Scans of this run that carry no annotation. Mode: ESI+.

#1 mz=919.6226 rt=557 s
#Ion m/z  abundance
133.0888  27
311.3025  286
312.3064  132
313.3100  25
916.6745  12
919.6233  1000

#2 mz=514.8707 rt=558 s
#Ion m/z  abundance
133.0878  43
311.3028  1000
312.3054  270

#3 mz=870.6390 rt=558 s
#Ion m/z  abundance
133.0888  56
311.3029  1000
312.3061  206
853.6140  40
870.6398  76

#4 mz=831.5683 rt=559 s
#Ion m/z  abundance
311.3026  66
312.3064  59
313.3087  14
831.5686  1000

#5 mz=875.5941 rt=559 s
#Ion m/z  abundance
133.0889  27
311.3029  333
312.3064  127
313.3104  30
875.5960  1000

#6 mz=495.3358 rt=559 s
#Ion m/z  abundance
89.0623  38
203.0592  43
311.3032  878
312.3038  198
493.3200  67
495.3362  1000

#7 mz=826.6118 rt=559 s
#Ion m/z  abundance
133.0886  48
311.3028  1000
312.3065  200
809.5869  43
826.6125  51

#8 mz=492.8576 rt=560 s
#Ion m/z  abundance
311.3031  1000
312.3043  236
365.1183  77

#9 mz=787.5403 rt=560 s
#Ion m/z  abundance
184.0779  211
185.0805  12
311.3025  43
312.3058  37
313.3080  11
605.5672  29
606.5735  9
787.5405  1000

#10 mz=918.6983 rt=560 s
#Ion m/z  abundance
133.0888  105
177.1160  50
311.3028  1000
312.3056  217
918.6990  131

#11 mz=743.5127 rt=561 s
#Ion m/z  abundance
184.0783  10
311.3017  15
312.3050  19
313.3095  9
575.5203  5
603.5509  6
743.5129  1000

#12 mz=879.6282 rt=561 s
#Ion m/z  abundance
89.0620  9
133.0885  21
177.1160  10
311.3026  161
312.3062  144
313.3094  31
875.5991  15
875.6749  16
876.5994  25
876.6775  19
877.6037  9
879.6271  1000

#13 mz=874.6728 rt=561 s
#Ion m/z  abundance
133.0888  90
177.1161  44
311.3028  1000
312.3063  213
874.6704  124

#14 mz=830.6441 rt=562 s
#Ion m/z  abundance
133.0887  82
311.3029  1000
312.3062  224
830.6432  103

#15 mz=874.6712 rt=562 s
#Ion m/z  abundance
133.0890  91
177.1163  42
311.3027  1000
312.3061  219
874.6709  106

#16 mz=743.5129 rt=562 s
#Ion m/z  abundance
133.0885  6
184.0774  26
311.3029  144
312.3058  38
313.3084  10
575.5206  11
603.5503  12
743.5125  1000

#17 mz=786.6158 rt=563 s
#Ion m/z  abundance
133.0887  65
184.0777  89
311.3028  1000
312.3064  223
786.6171  73

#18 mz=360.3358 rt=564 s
#Ion m/z  abundance
105.0721  1000
106.0757  95
122.0982  216
256.2721  55
360.3349  513

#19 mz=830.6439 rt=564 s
#Ion m/z  abundance
133.0887  73
311.3028  1000
312.3062  212
830.6451  70

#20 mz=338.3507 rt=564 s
#Ion m/z  abundance
83.0878  80
95.0879  56
97.1023  63
114.0949  50
125.0997  50
142.1256  140
156.1423  160
170.1584  152
184.1704  56
198.1923  54
212.2075  52
282.2877  154
338.3512  1000

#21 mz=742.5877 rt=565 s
#Ion m/z  abundance
133.0887  60
311.3026  1000
312.3057  215

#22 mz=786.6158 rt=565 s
#Ion m/z  abundance
133.0882  65
184.0775  252
311.3026  1000
312.3054  224
786.6184  66

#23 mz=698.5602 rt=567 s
#Ion m/z  abundance
133.0887  48
311.3026  1000
312.3059  227

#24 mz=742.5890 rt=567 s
#Ion m/z  abundance
133.0886  58
311.3025  1000
312.3058  231

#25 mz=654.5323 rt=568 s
#Ion m/z  abundance
311.3025  1000
312.3059  219

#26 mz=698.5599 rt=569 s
#Ion m/z  abundance
133.0883  47
311.3023  1000
312.3058  238

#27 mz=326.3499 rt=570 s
#Ion m/z  abundance
102.0927  24
256.2693  497
257.2728  72
326.3495  1000

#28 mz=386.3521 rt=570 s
#Ion m/z  abundance
105.0716  1000
106.0746  109
122.0985  299
148.0780  46
203.0554  47
326.3497  299
327.3531  81
386.3509  519

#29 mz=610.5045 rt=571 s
#Ion m/z  abundance
311.3018  1000
312.3050  240

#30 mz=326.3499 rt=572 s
#Ion m/z  abundance
102.0938  25
256.2697  534
257.2733  87
326.3501  1000

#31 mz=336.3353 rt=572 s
#Ion m/z  abundance
72.0822  71
98.0617  284
99.0677  38
140.1048  56
154.1260  42
168.1431  60
182.1591  63
210.1850  39
336.3350  1000

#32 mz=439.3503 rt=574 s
#Ion m/z  abundance
438.5154  136
439.1976  9
439.2472  10
439.2789  15
439.3510  1000
439.5228  54

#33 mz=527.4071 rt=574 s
#Ion m/z  abundance
144.0783  33
312.3008  18
365.1150  79
527.4055  1000

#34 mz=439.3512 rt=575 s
#Ion m/z  abundance
85.1010  30
437.3260  49
439.3517  1000

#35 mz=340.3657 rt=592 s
#Ion m/z  abundance
284.3017  661
285.3044  114
340.3659  1000

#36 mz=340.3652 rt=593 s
#Ion m/z  abundance
284.3014  815
285.3060  135
340.3656  1000

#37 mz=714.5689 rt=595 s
#Ion m/z  abundance
233.2303  41
245.2322  42
250.2583  114
262.2587  1000
263.2615  218
272.2630  48
280.2695  133
504.4919  63
516.4897  236
517.4944  87
518.5042  59
534.5012  187
535.5043  72
696.5562  73

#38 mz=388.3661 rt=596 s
#Ion m/z  abundance
105.0724  1000
106.0736  72
122.0989  311
284.3022  67
388.3672  850

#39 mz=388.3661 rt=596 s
#Ion m/z  abundance
103.0557  42
105.0718  1000
106.0754  95
122.0982  249
284.3017  79
388.3661  623

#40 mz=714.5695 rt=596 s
#Ion m/z  abundance
250.2587  112
262.2585  1000
263.2613  183
272.2654  54
280.2697  138
504.4894  70
516.4892  226
517.4943  89
518.5048  68
534.4995  174
535.5055  68
696.5565  60

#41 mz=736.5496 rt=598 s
#Ion m/z  abundance
109.1025  8
184.0786  36
203.0529  9
339.3036  12
355.2901  9
365.1146  9
482.3286  10
575.5165  25
577.5328  22
597.4958  9
734.5894  10
736.5517  1000

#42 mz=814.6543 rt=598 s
#Ion m/z  abundance
184.0772  1000
185.0794  43
339.3337  142
814.6508  111

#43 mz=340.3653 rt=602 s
#Ion m/z  abundance
88.0769  42
338.3502  1000
340.3644  269

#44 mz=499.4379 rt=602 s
#Ion m/z  abundance
160.0790  1000
161.0808  123
184.0792  51
203.0565  106
365.1219  59
482.4089  54
483.4255  46
496.5844  145
497.3954  84

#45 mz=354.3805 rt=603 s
#Ion m/z  abundance
284.3010  326
285.3051  70
354.3810  1000

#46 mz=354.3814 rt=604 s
#Ion m/z  abundance
284.3010  398
285.3043  77
354.3810  1000

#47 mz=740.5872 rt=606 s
#Ion m/z  abundance
184.0759  79
231.2169  103
243.2159  84
248.2443  90
260.2426  1000
261.2438  278
262.2591  293
278.2558  180
308.3061  76
365.1185  78
530.5029  85
542.5105  256
543.5104  124
544.5188  75
560.5154  343
561.5201  129
575.5131  78
597.5021  299
598.5087  164
722.5653  72
723.5732  72
738.5662  310

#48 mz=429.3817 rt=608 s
#Ion m/z  abundance
109.1053  42
137.0990  81
149.1012  70
163.1156  116
165.0949  1000
166.0970  76
175.1168  63
177.0954  140
191.1119  123
205.1232  103
219.1422  114
233.1595  52
261.1899  54
275.2042  45
429.3829  122

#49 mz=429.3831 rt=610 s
#Ion m/z  abundance
85.1025  45
86.0984  51
137.0975  90
139.0770  41
149.0972  128
163.1150  135
164.0830  71
165.0942  1000
166.0962  100
175.1170  45
177.0942  156
191.1100  144
205.1274  295
219.1418  79
233.1574  51
261.1939  42
427.3504  56
429.3834  141

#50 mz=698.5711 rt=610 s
#Ion m/z  abundance
250.2589  61
262.2585  1000
263.2614  187
280.2703  170
281.2751  42
500.4934  72
518.5072  203
519.5095  50
680.5616  96
681.5690  43

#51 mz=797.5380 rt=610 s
#Ion m/z  abundance
184.0765  251
195.0090  46
203.0572  16
261.2285  14
262.2341  14
283.2683  13
335.2661  62
336.2706  37
337.2832  26
365.1146  37
519.3058  160
520.3121  44
657.5941  29
659.6142  34
797.5359  1000

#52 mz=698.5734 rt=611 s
#Ion m/z  abundance
203.0551  61
250.2575  84
262.2585  1000
263.2608  245
280.2693  166
365.1132  153
500.4968  90
518.5055  236
519.5064  76
599.5181  58
680.5620  86

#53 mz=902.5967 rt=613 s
#Ion m/z  abundance
188.0958  59
263.2436  45
304.0887  43
599.5178  1000
600.5202  395
601.5236  105
818.5503  51
902.6037  40

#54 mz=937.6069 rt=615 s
#Ion m/z  abundance
184.0738  11
261.2287  32
262.2229  14
305.9792  28
313.2811  58
314.2855  54
335.2670  43
336.2702  32
337.2816  16
365.1114  49
527.1788  11
574.5026  31
575.5292  11
599.5173  16
659.3742  29
681.3539  16
682.3646  18
935.6288  12
937.6109  1000

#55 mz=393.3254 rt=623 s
#Ion m/z  abundance
157.1012  71
161.1307  42
174.1080  42
211.1547  42
214.1401  67
224.1604  81
253.1624  101
254.1695  46
267.1776  121
268.1868  1000
269.1926  224
393.3219  518

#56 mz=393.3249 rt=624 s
#Ion m/z  abundance
69.0719  42
109.1043  93
123.1194  45
183.1187  45
184.0762  46
199.1535  46
211.1529  53
214.1415  40
224.1601  103
227.1490  109
241.1659  56
253.1650  243
267.1799  81
268.1877  1000
269.1929  249
393.3251  575

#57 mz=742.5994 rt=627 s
#Ion m/z  abundance
233.2310  44
250.2581  118
262.2588  1000
263.2613  196
280.2698  128
300.2960  57
532.5212  72
544.5228  246
545.5259  98
546.5340  63
562.5320  198
563.5356  72
724.5897  82
725.5932  40

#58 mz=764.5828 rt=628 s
#Ion m/z  abundance
184.0764  305
185.0798  24
365.1123  13
762.6157  23
764.5829  1000

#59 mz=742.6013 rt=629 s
#Ion m/z  abundance
233.2321  51
250.2586  116
262.2588  1000
263.2616  208
280.2693  159
300.2962  59
532.5219  60
544.5213  228
545.5246  109
546.5355  61
562.5332  168
563.5357  79
724.5889  81
725.5931  53

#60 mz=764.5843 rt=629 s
#Ion m/z  abundance
184.0770  506
185.0817  34
365.1146  23
603.5507  24
762.6177  34
764.5841  1000

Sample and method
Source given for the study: food metagenome
Instrument: maXis
Setting: solid material, frozen
Extract: ethanol-water (19:1)
Method: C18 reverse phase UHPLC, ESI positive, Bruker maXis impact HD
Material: Chocolate_syrup_thin_type
Food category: food_source_plant
Study: GFOP - Food - Beverage - Data set 1
